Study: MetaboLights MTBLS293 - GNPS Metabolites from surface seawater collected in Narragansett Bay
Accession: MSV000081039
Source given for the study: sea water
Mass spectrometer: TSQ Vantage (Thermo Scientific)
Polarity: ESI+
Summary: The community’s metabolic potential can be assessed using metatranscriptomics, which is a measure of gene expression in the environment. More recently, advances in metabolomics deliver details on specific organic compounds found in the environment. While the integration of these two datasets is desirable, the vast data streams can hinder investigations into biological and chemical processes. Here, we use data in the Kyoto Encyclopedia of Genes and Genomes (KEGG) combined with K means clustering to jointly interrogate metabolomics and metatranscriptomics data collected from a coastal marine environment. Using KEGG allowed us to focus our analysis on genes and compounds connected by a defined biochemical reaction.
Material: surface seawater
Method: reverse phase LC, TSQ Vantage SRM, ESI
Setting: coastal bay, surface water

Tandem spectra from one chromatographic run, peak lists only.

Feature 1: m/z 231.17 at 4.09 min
71.911|23, 85.934|100
117.952|5, 132.000|13
185.077|46, 212.996|31

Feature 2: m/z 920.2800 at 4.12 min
344.113|34, 352.888|12
416.222|20, 425.694|17
463.090|10, 488.764|9
505.791|19, 506.593|10
515.317|10, 585.266|8
587.270|100, 596.253|76
621.206|7, 668.152|70
677.194|46, 687.373|6
749.350|99, 758.361|24
830.296|63, 839.150|22
883.989|7

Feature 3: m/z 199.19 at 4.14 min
68.897|4, 80.899|5
82.975|6, 83.916|4
93.898|3, 94.929|3
96.921|4, 107.032|5
111.032|7, 111.968|3
121.076|6, 122.105|5
153.090|4, 156.971|4
157.903|100, 163.053|4
181.083|24, 189.952|3

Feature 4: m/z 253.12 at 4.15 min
165.997|100, 197.123|10
207.007|43, 216.992|7
235.033|87

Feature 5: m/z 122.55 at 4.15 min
80.971|34, 81.896|26
83.043|9, 85.936|26
87.945|69, 89.980|53
93.960|11, 94.894|100
95.918|23, 102.028|8
105.007|57

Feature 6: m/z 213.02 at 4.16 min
80.937|3, 88.024|15
93.081|6, 93.933|4
114.154|6, 119.093|4
138.836|7, 153.063|5
166.073|4, 166.859|100
170.146|17, 177.105|15
194.166|12, 195.012|52
195.978|36

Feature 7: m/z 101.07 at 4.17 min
54.895|5, 58.978|69
72.960|15, 73.885|47
82.940|100, 83.870|17

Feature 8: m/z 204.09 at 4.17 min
94.114|4, 97.875|5
99.869|7, 108.113|6
115.881|6, 121.891|5
138.127|4, 143.000|3
143.995|6, 145.040|6
148.015|10, 158.018|54
159.889|22, 162.017|35
163.035|40, 168.129|29
171.024|23, 172.123|19
173.795|7, 175.965|44
179.825|16, 186.029|100
187.037|65, 188.935|31

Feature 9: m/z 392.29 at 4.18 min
148.891|100, 149.885|60
166.934|20, 167.950|17
261.107|9, 261.828|3
279.063|16, 279.972|30
373.864|8, 380.400|4

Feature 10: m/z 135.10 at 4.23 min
62.896|12, 72.929|17
88.121|4, 90.979|7
101.951|4, 106.891|100
117.043|53

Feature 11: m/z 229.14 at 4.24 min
83.019|5, 85.904|7
100.865|6, 109.047|4
116.026|60, 123.011|3
128.900|21, 141.120|5
146.970|29, 151.072|5
155.030|5, 183.048|8
186.996|4, 187.951|7
193.044|11, 197.011|3
211.036|100, 212.065|5

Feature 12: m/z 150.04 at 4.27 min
87.999|11, 103.925|6
104.897|4, 105.873|23
121.942|9, 123.150|4
131.855|61, 132.954|100

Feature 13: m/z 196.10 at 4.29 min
68.980|7, 80.915|7
83.955|4, 88.990|13
90.074|5, 95.038|4
107.099|8, 109.048|3
114.008|3, 118.913|4
120.996|3, 127.056|4
132.999|10, 134.084|12
135.987|4, 137.978|16
149.976|22, 150.917|15
152.087|6, 153.969|19
154.880|100, 160.988|48
167.879|15, 175.002|14
177.972|58, 179.031|27

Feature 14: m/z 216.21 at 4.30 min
160.033|5, 170.039|17
171.140|11, 172.128|8
174.056|8, 174.846|100
180.847|10, 188.830|5
198.044|44, 199.222|20
202.213|6, 207.098|11

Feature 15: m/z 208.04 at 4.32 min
110.980|7, 144.957|16
149.023|29, 152.035|33
152.862|4, 161.136|7
163.056|11, 165.844|7
166.832|100, 172.817|7
179.106|12, 185.020|25
188.994|5, 190.010|61
190.994|30

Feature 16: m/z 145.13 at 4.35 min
59.004|3, 71.007|5
72.986|16, 83.065|4
84.906|16, 96.919|8
99.868|76, 100.961|5
102.919|11, 103.885|17
108.882|5, 114.965|12
116.914|7, 124.050|9
126.874|100, 128.040|5

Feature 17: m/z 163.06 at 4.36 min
72.977|7, 88.915|8
90.911|21, 106.898|30
115.062|3, 116.974|73
119.949|9, 120.907|100
122.889|3, 134.877|10
138.916|7, 144.961|20
146.098|3

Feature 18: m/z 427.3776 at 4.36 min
129.017|20, 141.028|4
149.064|4, 268.843|100
286.974|42, 298.900|3
312.211|4, 346.968|3
373.910|5, 409.100|9
409.859|7

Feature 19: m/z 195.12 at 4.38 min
88.872|31, 106.923|5
133.039|34, 137.915|11
151.043|9, 153.064|3
153.837|100, 162.972|3
177.010|32, 178.122|4

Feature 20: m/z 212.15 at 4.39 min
88.018|3, 95.006|4
119.004|5, 120.978|5
149.079|3, 169.118|5
170.218|20, 170.989|43
182.210|5, 194.017|67
195.103|100, 203.071|6

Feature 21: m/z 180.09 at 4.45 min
59.000|4, 88.102|14
90.028|7, 96.001|6
117.907|6, 119.038|5
120.109|4, 120.963|3
135.075|6, 137.115|4
137.899|7, 152.087|8
153.026|13, 161.957|56
162.951|100

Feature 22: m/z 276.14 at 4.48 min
129.088|8, 138.132|4
232.868|6, 234.279|5
234.927|100, 240.037|7
241.260|11, 244.167|4
252.195|4, 256.879|15
258.081|15, 259.107|24

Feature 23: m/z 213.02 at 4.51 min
80.923|3, 84.964|4
87.983|10, 94.873|17
98.902|4, 109.000|9
119.065|6, 127.019|4
129.074|3, 134.911|3
138.882|6, 149.033|6
150.957|3, 154.029|6
155.116|4, 159.207|3
166.888|100, 169.002|6
170.055|20, 171.821|28
174.788|6, 176.942|19
184.981|6, 194.076|21
194.974|82, 196.060|21
213.016|16

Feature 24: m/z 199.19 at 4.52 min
68.975|4, 70.022|4
80.886|4, 83.002|9
83.970|3, 93.869|4
96.017|4, 96.966|5
98.062|4, 99.959|5
107.934|5, 111.078|5
121.045|4, 153.071|4
157.866|100, 162.966|6
163.918|4, 177.935|4
181.039|32

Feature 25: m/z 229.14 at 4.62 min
100.872|3, 115.912|83
128.913|32, 140.974|5
146.939|44, 150.932|6
182.987|6, 184.172|3
187.871|13, 193.134|15
200.999|7, 211.029|100

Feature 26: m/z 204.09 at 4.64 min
59.887|3, 84.955|6
94.027|4, 94.891|8
104.919|4, 116.863|5
123.162|4, 125.841|19
129.980|7, 143.984|14
158.070|25, 158.901|11
161.991|72, 162.971|31
164.114|6, 168.796|6
176.878|9, 185.982|69
186.991|100, 187.828|5

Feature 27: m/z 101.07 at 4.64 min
59.919|100, 73.985|21
83.942|11

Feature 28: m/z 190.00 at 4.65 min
76.948|4, 116.039|5
116.953|5, 129.014|5
130.128|10, 131.986|9
144.031|37, 144.866|15
146.003|28, 147.012|17
148.132|10, 148.917|90
154.836|10, 158.105|13
159.953|10, 160.969|8
162.146|76, 166.971|19
168.918|6, 171.201|16
171.927|100, 172.982|99
177.870|7

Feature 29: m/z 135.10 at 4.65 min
72.938|8, 86.902|5
98.892|5, 107.040|64
113.960|9, 117.055|100

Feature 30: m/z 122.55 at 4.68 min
87.971|82, 93.961|47
95.033|58, 103.985|98
104.944|100, 112.000|3

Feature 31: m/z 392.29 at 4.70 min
148.919|100, 149.937|59
166.938|17, 167.942|12
279.005|13, 279.942|37
346.146|3

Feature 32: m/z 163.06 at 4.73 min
88.899|4, 90.878|24
98.874|6, 107.012|11
116.891|100, 120.089|7
120.879|74, 121.995|27
123.096|3, 129.858|5
134.921|8, 135.985|7
138.923|4, 141.917|7
145.000|12

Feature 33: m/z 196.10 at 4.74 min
83.088|3, 83.928|6
89.859|7, 95.035|6
97.080|4, 104.990|7
108.996|4, 111.936|9
118.898|6, 132.946|19
133.848|6, 137.098|4
138.079|9, 138.963|3
140.003|12, 149.119|11
149.982|35, 151.005|8
153.882|16, 161.087|100
163.105|9, 164.045|5
164.961|8, 167.860|28
169.006|3, 175.086|7
176.896|15, 177.984|36
178.952|39, 181.058|59

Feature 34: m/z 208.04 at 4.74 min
81.935|5, 99.998|8
111.064|7, 145.983|6
148.056|6, 148.998|6
151.098|8, 152.041|10
163.024|6, 164.099|7
166.858|100, 180.111|7
185.030|19, 190.036|26
190.854|23, 199.234|5

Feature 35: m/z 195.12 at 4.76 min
88.885|14, 132.935|15
137.874|7, 150.943|5
152.872|5, 153.820|100
176.938|20, 180.023|13
195.120|7

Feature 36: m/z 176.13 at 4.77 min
88.981|3, 130.016|19
133.003|3, 133.890|6
146.002|22, 147.891|3
154.945|17, 157.871|100
159.062|23, 167.011|11

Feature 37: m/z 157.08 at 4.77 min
95.990|3, 100.030|4
110.868|10, 111.960|9
112.890|9, 113.916|8
114.968|6, 121.065|5
129.012|6, 135.937|3
138.991|100, 139.917|6

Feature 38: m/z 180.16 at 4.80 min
87.959|5, 97.878|11
99.868|4, 108.003|4
119.942|11, 121.040|3
124.025|12, 124.936|8
126.141|8, 127.060|5
135.061|4, 137.044|10
137.985|16, 138.848|4
151.082|5, 152.057|10
152.988|7, 162.046|49
163.071|100, 171.068|10

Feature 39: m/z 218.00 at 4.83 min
72.908|4, 86.013|10
87.989|6, 91.112|5
109.060|6, 110.848|7
131.116|12, 154.965|35
171.913|14, 173.113|33
173.912|4, 175.956|6
176.820|100, 183.041|15
185.173|6, 189.113|8
191.055|9, 194.792|5
200.010|45, 201.054|59
206.262|8

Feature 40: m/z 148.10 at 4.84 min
86.000|6, 88.995|34
101.916|100, 102.950|6
104.851|22, 106.870|25
112.995|25, 119.872|10
131.141|29
